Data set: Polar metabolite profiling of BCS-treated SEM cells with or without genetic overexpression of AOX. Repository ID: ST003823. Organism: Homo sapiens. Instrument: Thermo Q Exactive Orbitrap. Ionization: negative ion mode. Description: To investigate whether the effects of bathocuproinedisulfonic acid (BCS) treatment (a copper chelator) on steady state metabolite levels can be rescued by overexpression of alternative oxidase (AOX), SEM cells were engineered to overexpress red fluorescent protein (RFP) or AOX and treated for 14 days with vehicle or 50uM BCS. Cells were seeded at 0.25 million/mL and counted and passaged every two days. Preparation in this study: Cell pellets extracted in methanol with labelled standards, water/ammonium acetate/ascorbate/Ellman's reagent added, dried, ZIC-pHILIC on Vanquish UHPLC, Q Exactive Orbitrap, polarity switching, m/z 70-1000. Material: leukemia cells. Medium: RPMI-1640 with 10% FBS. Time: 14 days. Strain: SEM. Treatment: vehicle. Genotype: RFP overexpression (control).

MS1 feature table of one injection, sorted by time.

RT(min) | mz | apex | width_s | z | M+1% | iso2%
17.88 | 951.193 | 1.2e5 | 7 | - | - | -
17.88 | 115.003 | 1.0e5 | 15 | - | - | -
17.88 | 253.927 | 1.0e5 | 10 | - | - | -
17.88 | 399.884 | 9.4e4 | 7 | - | - | -
17.88 | 390.923 | 9.0e4 | 20 | - | - | -
17.88 | 334.737 | 9.0e4 | 9 | - | - | -
17.88 | 162.972 | 8.7e4 | 6 | - | - | -
17.88 | 418.903 | 5.8e4 | 11 | - | - | -
17.90 | 362.891 | 9.3e5 | 25 | - | - | -
17.90 | 522.863 | 7.3e5 | 22 | 1 | 7 | -
17.90 | 228.908 | 1.6e5 | 25 | - | - | -
17.90 | 228.951 | 1.1e5 | 29 | - | - | -
17.90 | 417.902 | 1.1e5 | 19 | - | - | -
17.90 | 449.861 | 1.1e5 | 22 | - | - | -
17.90 | 641.778 | 1.1e5 | 13 | - | - | -
17.91 | 547.827 | 6.8e5 | 20 | - | - | -
17.91 | 588.836 | 4.9e5 | 20 | - | - | -
17.91 | 309.951 | 3.8e5 | 28 | - | - | -
17.91 | 878.715 | 3.3e5 | 18 | - | - | -
17.91 | 779.763 | 3.0e5 | 22 | - | - | -
17.91 | 103.413 | 2.4e5 | 7 | - | - | -
17.91 | 162.905 | 1.8e5 | 13 | - | - | -
17.91 | 242.947 | 1.6e5 | 19 | - | - | -
17.91 | 984.680 | 1.5e5 | 9 | - | - | -
17.91 | 694.804 | 1.5e5 | 16 | - | - | -
17.91 | 188.871 | 1.3e5 | 7 | - | - | -
17.91 | 122.931 | 1.3e5 | 10 | - | - | -
17.91 | 294.767 | 1.3e5 | 4 | - | - | -
17.91 | 687.282 | 1.1e5 | 8 | - | - | -
17.91 | 483.874 | 9.8e4 | 23 | - | - | -
17.91 | 489.853 | 8.2e4 | 19 | - | - | -
17.91 | 295.034 | 8.0e4 | 6 | - | - | -
17.91 | 99.748 | 7.5e4 | 6 | - | - | -
17.93 | 507.835 | 9.5e5 | 25 | - | - | -
17.93 | 526.828 | 7.4e5 | 22 | - | - | -
17.93 | 683.443 | 6.0e5 | 16 | - | - | -
17.93 | 560.317 | 5.4e5 | 20 | 2 | 86 | -
17.93 | 666.783 | 5.1e5 | 18 | - | - | -
17.93 | 400.923 | 2.1e5 | 13 | - | - | -
17.93 | 294.938 | 1.9e5 | 28 | - | - | -
17.93 | 334.938 | 1.9e5 | 28 | - | - | -
17.93 | 294.869 | 1.9e5 | 29 | - | - | -
17.93 | 334.854 | 1.6e5 | 28 | - | - | -
17.93 | 228.955 | 1.6e5 | 29 | - | - | -
17.93 | 334.929 | 1.6e5 | 25 | - | - | -
17.93 | 354.860 | 1.5e5 | 18 | - | - | -
17.93 | 294.931 | 1.5e5 | 26 | - | - | -
17.93 | 294.876 | 1.4e5 | 27 | - | - | -
17.93 | 228.913 | 1.4e5 | 28 | - | - | -
17.93 | 403.878 | 1.1e5 | 25 | - | - | -
17.93 | 667.285 | 1.0e5 | 10 | - | - | -
17.93 | 400.650 | 8.1e4 | 4 | - | - | -
17.93 | 540.819 | 6.7e4 | 7 | - | - | -
17.93 | 272.921 | 9.6e5 | 9 | - | - | -
17.93 | 719.266 | 7.0e5 | 20 | - | - | -
17.93 | 633.297 | 6.8e5 | 19 | 2 | 51 | -
17.93 | 772.249 | 6.0e5 | 22 | 2 | 66 | -
17.93 | 613.301 | 5.9e5 | 20 | 1 | 11 | -
17.93 | 269.958 | 5.5e5 | 28 | - | - | -
17.93 | 673.799 | 4.1e5 | 6 | - | - | -
17.93 | 803.073 | 3.2e5 | 15 | - | - | -
17.93 | 873.716 | 3.0e5 | 9 | - | - | -
17.93 | 706.784 | 2.8e5 | 19 | - | - | -
17.93 | 620.815 | 2.6e5 | 17 | - | - | -
17.93 | 165.973 | 2.1e5 | 15 | - | - | -
17.93 | 84.991 | 2.0e5 | 23 | - | - | -
17.93 | 909.037 | 1.8e5 | 7 | - | - | -
17.93 | 646.791 | 1.8e5 | 16 | - | - | -
17.93 | 76.200 | 1.7e5 | 10 | - | - | -
17.93 | 70.313 | 1.6e5 | 9 | - | - | -
17.93 | 527.330 | 1.5e5 | 10 | - | - | -
17.93 | 388.887 | 1.5e5 | 4 | - | - | -
17.93 | 375.922 | 1.3e5 | 20 | - | - | -
17.93 | 79.864 | 1.2e5 | 23 | - | - | -
17.93 | 697.108 | 1.1e5 | 13 | - | - | -
17.93 | 458.908 | 5.9e4 | 10 | - | - | -
17.93 | 456.835 | 5.4e4 | 6 | - | - | -
17.95 | 648.120 | 9.6e4 | 13 | - | - | -
17.95 | 456.895 | 6.2e4 | 12 | - | - | -
17.96 | 950.692 | 1.2e6 | 18 | - | - | -
17.96 | 864.723 | 1.1e6 | 19 | 1 | 22 | -
17.96 | 802.741 | 9.4e5 | 20 | - | - | -
17.96 | 860.052 | 9.1e5 | 16 | - | - | -
17.96 | 767.418 | 8.4e5 | 18 | - | - | -
17.96 | 970.688 | 8.4e5 | 20 | 1 | 20 | -
17.96 | 739.261 | 7.9e5 | 16 | 2 | 65 | -
17.96 | 754.087 | 7.4e5 | 13 | - | - | -
17.96 | 792.245 | 7.1e5 | 18 | 2 | 54 | -
17.96 | 180.926 | 6.5e5 | 28 | - | - | -
17.96 | 666.282 | 6.5e5 | 19 | - | - | -
17.96 | 873.383 | 6.2e5 | 19 | - | - | -
17.96 | 171.960 | 5.9e5 | 28 | - | - | -
17.96 | 91.639 | 5.3e5 | 22 | - | - | -
17.96 | 508.836 | 4.4e5 | 25 | 1 | 16 | -
17.96 | 150.962 | 4.1e5 | 34 | - | - | -
17.96 | 898.210 | 4.1e5 | 19 | 2 | 64 | -
17.96 | 789.743 | 3.7e5 | 10 | - | - | -
17.96 | 548.828 | 3.6e5 | 21 | - | - | -
17.96 | 343.897 | 3.6e5 | 22 | - | - | -
17.96 | 825.062 | 3.6e5 | 10 | - | - | -
17.96 | 295.405 | 3.5e5 | 13 | - | - | -
17.96 | 203.986 | 3.5e5 | 29 | - | - | -
17.96 | 79.865 | 3.4e5 | 20 | - | - | -
17.96 | 931.195 | 3.3e5 | 12 | - | - | -
17.96 | 918.712 | 2.6e5 | 9 | - | - | -
17.96 | 156.955 | 2.6e5 | 22 | - | - | -
17.96 | 176.976 | 2.4e5 | 26 | - | - | -
17.96 | 122.972 | 2.3e5 | 25 | - | - | -
17.96 | 984.178 | 2.2e5 | 10 | - | - | -
17.96 | 73.978 | 2.0e5 | 6 | - | - | -
17.96 | 82.087 | 1.9e5 | 9 | - | - | -
17.96 | 91.638 | 1.9e5 | 22 | - | - | -
17.96 | 168.962 | 1.8e5 | 29 | - | - | -
17.96 | 719.098 | 1.8e5 | 15 | - | - | -
17.96 | 628.830 | 1.7e5 | 19 | - | - | -
17.96 | 498.818 | 1.7e5 | 15 | - | - | -
17.96 | 237.932 | 1.7e5 | 16 | - | - | -
17.96 | 315.402 | 1.6e5 | 7 | - | - | -
17.96 | 85.752 | 1.5e5 | 9 | - | - | -
17.96 | 87.974 | 1.4e5 | 7 | - | - | -
17.96 | 402.372 | 1.2e5 | 12 | - | - | -
17.96 | 378.886 | 1.2e5 | 7 | - | - | -
17.96 | 93.861 | 1.1e5 | 9 | - | - | -
17.96 | 293.919 | 1.1e5 | 22 | - | - | -
17.96 | 73.727 | 1.1e5 | 28 | - | - | -
17.96 | 93.019 | 1.1e5 | 7 | - | - | -
17.96 | 481.887 | 9.9e4 | 13 | - | - | -
17.96 | 387.879 | 7.5e4 | 9 | - | - | -
17.96 | 416.842 | 7.2e4 | 4 | - | - | -
17.98 | 686.281 | 6.2e5 | 17 | - | - | -
17.98 | 480.852 | 5.8e5 | 22 | - | - | -
17.98 | 580.313 | 2.1e5 | 18 | - | - | -
17.98 | 692.785 | 2.0e5 | 16 | - | - | -
17.98 | 683.778 | 1.5e5 | 18 | - | - | -
17.98 | 282.941 | 9.0e4 | 18 | - | - | -
17.98 | 296.920 | 1.0e6 | 25 | - | - | -
17.98 | 838.062 | 8.2e5 | 19 | - | - | -
17.98 | 983.677 | 7.4e5 | 19 | - | - | -
17.98 | 484.850 | 5.9e5 | 23 | - | - | -
17.98 | 825.231 | 5.5e5 | 19 | - | - | -
17.98 | 845.229 | 4.9e5 | 20 | - | - | -
17.98 | 878.214 | 4.2e5 | 19 | - | - | -
17.98 | 408.884 | 3.9e5 | 13 | - | - | -
17.98 | 726.779 | 3.0e5 | 22 | - | - | -
17.98 | 832.744 | 2.1e5 | 7 | - | - | -
17.98 | 185.976 | 1.9e5 | 19 | - | - | -
17.98 | 246.942 | 1.8e5 | 24 | - | - | -
17.98 | 394.852 | 1.7e5 | 14 | - | - | -
17.98 | 205.974 | 1.6e5 | 31 | - | - | -
17.98 | 100.219 | 1.2e5 | 23 | - | - | -
17.98 | 555.812 | 9.1e4 | 7 | - | - | -
18.00 | 412.886 | 8.6e4 | 27 | - | - | -
18.01 | 789.408 | 7.3e5 | 18 | - | - | -
18.01 | 164.964 | 6.2e5 | 32 | - | - | -
18.01 | 402.884 | 6.2e5 | 29 | - | - | -
18.01 | 468.855 | 5.2e5 | 24 | - | - | -
18.01 | 944.027 | 4.0e5 | 13 | - | - | -
18.01 | 294.886 | 3.8e5 | 28 | - | - | -
18.01 | 334.875 | 3.2e5 | 28 | - | - | -
18.01 | 124.972 | 3.2e5 | 32 | - | - | -
18.01 | 860.386 | 2.8e5 | 15 | - | - | -
18.01 | 696.774 | 2.5e5 | 19 | - | - | -
18.01 | 931.028 | 1.8e5 | 6 | - | - | -
18.01 | 574.821 | 1.8e5 | 23 | - | - | -
18.01 | 100.001 | 1.6e5 | 16 | - | - | -
18.01 | 838.731 | 1.6e5 | 7 | - | - | -
18.01 | 719.432 | 1.4e5 | 9 | - | - | -
18.01 | 372.894 | 1.3e5 | 27 | - | - | -
18.01 | 188.871 | 1.2e5 | 18 | - | - | -
18.01 | 83.726 | 1.1e5 | 23 | - | - | -
18.01 | 200.957 | 9.7e4 | 6 | - | - | -
18.01 | 115.003 | 9.5e4 | 13 | - | - | -
18.01 | 434.856 | 8.7e4 | 13 | - | - | -
18.01 | 439.863 | 7.5e4 | 9 | - | - | -
18.01 | 608.788 | 6.2e4 | 7 | - | - | -
18.02 | 440.911 | 1.1e5 | 10 | - | - | -
18.03 | 402.873 | 1.0e6 | 24 | - | - | -
18.03 | 82.975 | 9.7e5 | 29 | - | - | -
18.03 | 845.730 | 3.4e5 | 22 | - | - | -
18.03 | 124.001 | 2.9e5 | 19 | - | - | -
18.03 | 966.017 | 2.9e5 | 9 | - | - | -
18.03 | 167.961 | 2.7e5 | 31 | - | - | -
18.03 | 82.973 | 1.7e5 | 29 | - | - | -
18.03 | 840.762 | 1.7e5 | 12 | - | - | -
18.03 | 82.087 | 1.3e5 | 6 | - | - | -
18.03 | 250.145 | 9.8e4 | 4 | - | - | -
18.03 | 162.973 | 9.4e4 | 7 | - | - | -
18.03 | 392.938 | 8.0e4 | 9 | - | - | -
18.05 | 269.928 | 3.3e5 | 26 | - | - | -
18.05 | 230.936 | 1.1e6 | 29 | - | - | -
18.05 | 732.094 | 6.0e5 | 16 | - | - | -
18.05 | 162.953 | 4.4e5 | 13 | - | - | -
18.05 | 99.006 | 3.6e5 | 26 | - | - | -
18.05 | 188.930 | 3.0e5 | 9 | - | - | -
18.05 | 270.929 | 2.7e5 | 20 | - | - | -
18.05 | 825.397 | 1.8e5 | 12 | - | - | -
18.05 | 136.983 | 1.5e5 | 10 | - | - | -
18.05 | 76.200 | 1.3e5 | 6 | - | - | -
18.05 | 145.051 | 1.2e5 | 7 | - | - | -
18.05 | 359.891 | 1.1e5 | 10 | - | - | -
